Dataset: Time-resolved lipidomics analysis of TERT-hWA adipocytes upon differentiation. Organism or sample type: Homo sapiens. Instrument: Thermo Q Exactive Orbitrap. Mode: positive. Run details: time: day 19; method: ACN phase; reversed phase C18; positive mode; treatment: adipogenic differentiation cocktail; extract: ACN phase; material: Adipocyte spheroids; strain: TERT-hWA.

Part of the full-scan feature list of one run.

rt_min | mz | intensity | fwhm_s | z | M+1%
0.32 | 521.8493 | 1.3e4 | 24 | - | -
0.32 | 290.2849 | 9.7e3 | 24 | - | -
0.37 | 253.2161 | 1.2e4 | 29 | - | -
0.37 | 305.9126 | 1.2e4 | 24 | - | -
0.37 | 378.2130 | 1.1e4 | 21 | - | -
0.41 | 518.8133 | 1.3e4 | 24 | - | -
0.41 | 400.1682 | 1.2e4 | 11 | - | -
0.41 | 780.8073 | 1.2e4 | 24 | - | -
0.41 | 411.1727 | 1.1e4 | 29 | - | -
0.41 | 770.7826 | 1.1e4 | 24 | - | -
0.41 | 601.4727 | 1.0e4 | 24 | - | -
0.46 | 365.3462 | 1.3e4 | 16 | - | -
0.46 | 688.5218 | 1.2e4 | 21 | - | -
0.46 | 659.5144 | 1.1e4 | 27 | - | -
0.50 | 320.2436 | 1.4e4 | 19 | - | -
0.50 | 702.7985 | 1.4e4 | 19 | - | -
0.50 | 431.9325 | 1.2e4 | 13 | - | -
0.50 | 254.1602 | 1.1e4 | 24 | - | -
0.54 | 516.7729 | 1.2e4 | 13 | - | -
0.54 | 290.1602 | 1.1e4 | 13 | - | -
0.54 | 252.1598 | 1.1e4 | 32 | - | -
0.59 | 332.9367 | 1.2e4 | 24 | - | -
0.59 | 315.2727 | 1.2e4 | 21 | - | -
0.59 | 256.1548 | 1.1e4 | 32 | - | -
0.64 | 348.3478 | 1.4e4 | 32 | - | -
0.64 | 632.8021 | 1.1e4 | 21 | - | -
0.81 | 268.1912 | 1.0e5 | 19 | - | -
0.86 | 386.2388 | 1.8e5 | 14 | - | -
0.86 | 287.1469 | 1.7e5 | 14 | - | -
0.86 | 430.2649 | 1.5e5 | 14 | - | -
0.86 | 317.1151 | 1.5e5 | 24 | - | -
0.86 | 301.1634 | 1.5e5 | 24 | - | -
0.86 | 307.1519 | 1.4e5 | 8 | - | -
0.86 | 253.1413 | 1.4e5 | 16 | - | -
0.86 | 271.1155 | 1.3e5 | 14 | - | -
0.86 | 313.1625 | 1.1e5 | 11 | - | -
0.90 | 326.2542 | 1.7e5 | 8 | - | -
0.90 | 271.1519 | 1.6e5 | 16 | - | -
0.90 | 295.1526 | 1.5e5 | 24 | - | -
0.90 | 281.1728 | 1.5e5 | 22 | - | -
0.90 | 310.2229 | 1.2e5 | 19 | - | -
0.90 | 294.1550 | 1.1e5 | 16 | - | -
0.90 | 403.2317 | 9.4e4 | 16 | - | -
0.90 | 288.2174 | 8.5e4 | 41 | - | -
0.90 | 425.2154 | 7.9e4 | 24 | - | -
0.90 | 296.2075 | 7.7e4 | 14 | - | -
0.90 | 260.1860 | 7.2e4 | 22 | - | -
0.90 | 327.1781 | 7.1e4 | 16 | - | -
0.90 | 286.9584 | 6.5e4 | 24 | - | -
0.90 | 286.2015 | 5.6e4 | 38 | - | -
0.95 | 377.2301 | 1.8e5 | 11 | - | -
0.95 | 337.1989 | 8.9e4 | 14 | - | -
0.95 | 309.2043 | 8.5e4 | 32 | - | -
0.95 | 263.1624 | 8.4e4 | 14 | - | -
0.95 | 319.1882 | 7.3e4 | 24 | - | -
0.95 | 351.2145 | 7.2e4 | 11 | - | -
0.99 | 275.1623 | 9.0e4 | 14 | - | -
0.99 | 270.2066 | 7.8e4 | 13 | - | -
0.99 | 271.0331 | 6.3e4 | 49 | - | -
0.99 | 335.2202 | 5.9e4 | 24 | - | -
0.99 | 345.2041 | 5.7e4 | 11 | - | -
0.99 | 784.4391 | 4.0e4 | 13 | - | -
1.04 | 340.2119 | 1.7e5 | 11 | - | -
1.04 | 300.2169 | 1.7e5 | 16 | - | -
1.04 | 258.2066 | 1.2e5 | 19 | - | -
1.04 | 272.2223 | 9.7e4 | 27 | - | -
1.04 | 298.2378 | 9.1e4 | 22 | - | -
1.04 | 281.2112 | 7.0e4 | 30 | - | -
1.04 | 321.2045 | 6.8e4 | 16 | - | -
1.04 | 289.1780 | 6.3e4 | 16 | - | -
1.04 | 265.1790 | 5.5e4 | 27 | - | -
1.04 | 256.1910 | 5.2e4 | 16 | - | -
1.04 | 284.2222 | 4.8e4 | 19 | - | -
1.04 | 400.3066 | 3.3e4 | 24 | - | -
1.08 | 277.1424 | 1.2e5 | 19 | - | -
1.08 | 377.2093 | 1.1e5 | 11 | - | -
1.08 | 286.2380 | 9.7e4 | 32 | - | -
1.08 | 322.2587 | 9.7e4 | 19 | - | -
1.08 | 255.1957 | 9.3e4 | 22 | - | -
1.08 | 616.4639 | 8.1e4 | 8 | - | -
1.08 | 302.2329 | 6.1e4 | 22 | - | -
1.08 | 297.2053 | 6.0e4 | 22 | - | -
1.08 | 326.2326 | 4.9e4 | 32 | - | -
1.08 | 332.2434 | 4.4e4 | 35 | - | -
1.08 | 334.2377 | 4.0e4 | 27 | - | -
1.08 | 319.2258 | 4.0e4 | 49 | - | -
1.08 | 291.1945 | 3.9e4 | 38 | - | -
1.08 | 336.2533 | 3.5e4 | 40 | - | -
1.13 | 266.2328 | 1.8e5 | 8 | - | -
1.13 | 311.1849 | 1.6e5 | 14 | - | -
1.13 | 386.2543 | 8.4e4 | 19 | - | -
1.13 | 356.2434 | 7.7e4 | 30 | - | -
1.13 | 283.1904 | 6.9e4 | 27 | - | -
1.13 | 328.2483 | 6.8e4 | 35 | - | -
1.13 | 316.2485 | 6.6e4 | 32 | - | -
1.13 | 330.2278 | 4.6e4 | 27 | - | -
1.13 | 382.2959 | 4.0e4 | 30 | - | -
1.17 | 294.2641 | 1.3e5 | 11 | - | -
1.17 | 340.7936 | 9.2e4 | 32 | - | -
1.17 | 456.7119 | 8.3e4 | 22 | - | -
1.17 | 322.2227 | 6.2e4 | 22 | - | -
1.17 | 354.2639 | 5.5e4 | 32 | - | -
1.17 | 454.7141 | 4.3e4 | 19 | - | -
1.17 | 448.6681 | 3.6e4 | 16 | - | -
1.22 | 303.2320 | 1.3e5 | 22 | - | -
1.22 | 338.2691 | 1.3e5 | 16 | - | -
1.22 | 314.2325 | 1.1e5 | 24 | - | -
1.22 | 364.2332 | 1.1e5 | 8 | - | -
1.22 | 356.2796 | 1.0e5 | 22 | - | -
1.22 | 342.2639 | 9.8e4 | 19 | - | -
1.22 | 340.2490 | 8.6e4 | 16 | - | -
1.22 | 342.2277 | 8.3e4 | 11 | - | -
1.22 | 398.7524 | 7.8e4 | 24 | - | -
1.22 | 296.2226 | 6.9e4 | 24 | - | -
1.22 | 458.7089 | 5.5e4 | 22 | - | -
1.22 | 348.2537 | 4.4e4 | 14 | - | -
1.22 | 326.2691 | 3.8e4 | 41 | - | -
1.22 | 258.1704 | 2.2e4 | 27 | - | -
1.26 | 457.2514 | 1.9e5 | 8 | - | -
1.26 | 475.2929 | 1.6e5 | 14 | - | -
1.26 | 352.2849 | 1.1e5 | 24 | - | -
1.26 | 282.8351 | 1.1e5 | 35 | - | -
1.26 | 338.7966 | 9.7e4 | 30 | - | -
1.26 | 270.2431 | 7.9e4 | 19 | - | -
1.26 | 329.2088 | 7.6e4 | 27 | - | -
1.26 | 334.2954 | 7.2e4 | 16 | - | -
1.26 | 396.7553 | 5.3e4 | 24 | - | -
1.26 | 254.2481 | 5.3e4 | 19 | - | -
1.26 | 376.2697 | 4.7e4 | 16 | - | -
1.26 | 257.2114 | 4.5e4 | 22 | - | -
1.26 | 420.2578 | 4.4e4 | 11 | - | -
1.26 | 275.2005 | 3.7e4 | 35 | - | -
1.26 | 292.2264 | 3.1e4 | 24 | - | -
1.31 | 280.8381 | 1.3e5 | 56 | - | -
1.31 | 285.1851 | 1.1e5 | 19 | - | -
1.31 | 271.1695 | 1.1e5 | 11 | - | -
1.31 | 609.3803 | 9.7e4 | 8 | - | -
1.31 | 251.1280 | 7.6e4 | 11 | - | -
1.31 | 294.2409 | 7.1e4 | 16 | - | -
1.31 | 408.7814 | 4.4e4 | 38 | - | -
1.31 | 317.3166 | 3.8e4 | 24 | - | -
1.31 | 302.2694 | 3.5e4 | 16 | - | -
1.31 | 312.2169 | 3.4e4 | 22 | - | -
1.31 | 346.2591 | 2.9e4 | 38 | - | -
1.31 | 466.7408 | 2.8e4 | 24 | - | -
1.35 | 253.1802 | 1.6e5 | 14 | - | -
1.35 | 587.3673 | 1.5e5 | 11 | - | -
1.35 | 325.2003 | 1.3e5 | 16 | - | -
1.35 | 370.2590 | 9.5e4 | 19 | - | -
1.35 | 357.2384 | 8.5e4 | 14 | - | -
1.35 | 306.2642 | 7.6e4 | 19 | - | -
1.35 | 350.2693 | 7.0e4 | 46 | - | -
1.35 | 305.2108 | 5.3e4 | 30 | - | -
1.35 | 406.7843 | 4.0e4 | 43 | - | -
1.35 | 266.2119 | 3.6e4 | 13 | - | -
1.35 | 388.3061 | 2.8e4 | 27 | - | -
1.35 | 422.7698 | 2.8e4 | 115 | - | -
1.40 | 332.2799 | 1.8e5 | 13 | - | -
1.40 | 543.3413 | 1.3e5 | 11 | - | -
1.40 | 565.3544 | 1.2e5 | 11 | 2 | 59
1.40 | 343.1321 | 9.8e4 | 14 | - | -
1.40 | 323.2212 | 8.3e4 | 19 | - | -
1.40 | 368.2800 | 7.5e4 | 16 | - | -
1.40 | 376.3063 | 6.5e4 | 11 | - | -
1.40 | 345.2403 | 4.5e4 | 35 | - | -
1.40 | 307.2264 | 4.4e4 | 30 | - | -
1.40 | 263.1468 | 4.4e4 | 13 | - | -
1.40 | 336.8519 | 3.0e4 | 43 | - | -
1.40 | 374.2542 | 2.4e4 | 35 | - | -
1.44 | 521.3280 | 1.2e5 | 11 | 2 | 62
1.44 | 337.2357 | 7.8e4 | 41 | - | -
1.44 | 293.2100 | 7.0e4 | 41 | - | -
1.44 | 316.2851 | 6.8e4 | 22 | - | -
1.44 | 348.8256 | 6.5e4 | 302 | - | -
1.44 | 253.1626 | 6.2e4 | 8 | - | -
1.44 | 332.2589 | 6.0e4 | 16 | - | -
1.44 | 280.2486 | 4.2e4 | 11 | - | -
1.44 | 358.2956 | 4.2e4 | 64 | - | -
1.44 | 346.2956 | 4.0e4 | 24 | - | -
1.44 | 398.2907 | 2.9e4 | 19 | - | -
1.44 | 404.8397 | 2.4e4 | 43 | - | -
1.49 | 466.2937 | 1.2e5 | 13 | - | -
1.49 | 287.2007 | 7.8e4 | 35 | - | -
1.49 | 310.2375 | 4.7e4 | 49 | - | -
1.49 | 366.3008 | 4.0e4 | 41 | - | -
1.49 | 404.8204 | 3.3e4 | 141 | - | -
1.49 | 370.2956 | 2.9e4 | 59 | - | -
1.49 | 352.8247 | 2.2e4 | 30 | - | -
1.53 | 360.1810 | 1.7e5 | 14 | - | -
1.53 | 365.1365 | 1.6e5 | 11 | - | -
1.53 | 277.1802 | 1.3e5 | 11 | - | -
1.53 | 430.2595 | 8.0e4 | 8 | - | -
1.53 | 364.2849 | 5.1e4 | 13 | - | -
1.53 | 271.1156 | 4.5e4 | 16 | - | -
1.53 | 350.8224 | 4.0e4 | 292 | - | -
1.53 | 390.3220 | 2.6e4 | 22 | - | -
1.53 | 309.2422 | 2.5e4 | 22 | - | -
1.53 | 468.2604 | 2.3e4 | 19 | - | -
1.58 | 339.2170 | 1.1e5 | 11 | - | -
1.58 | 384.2753 | 1.1e5 | 22 | - | -
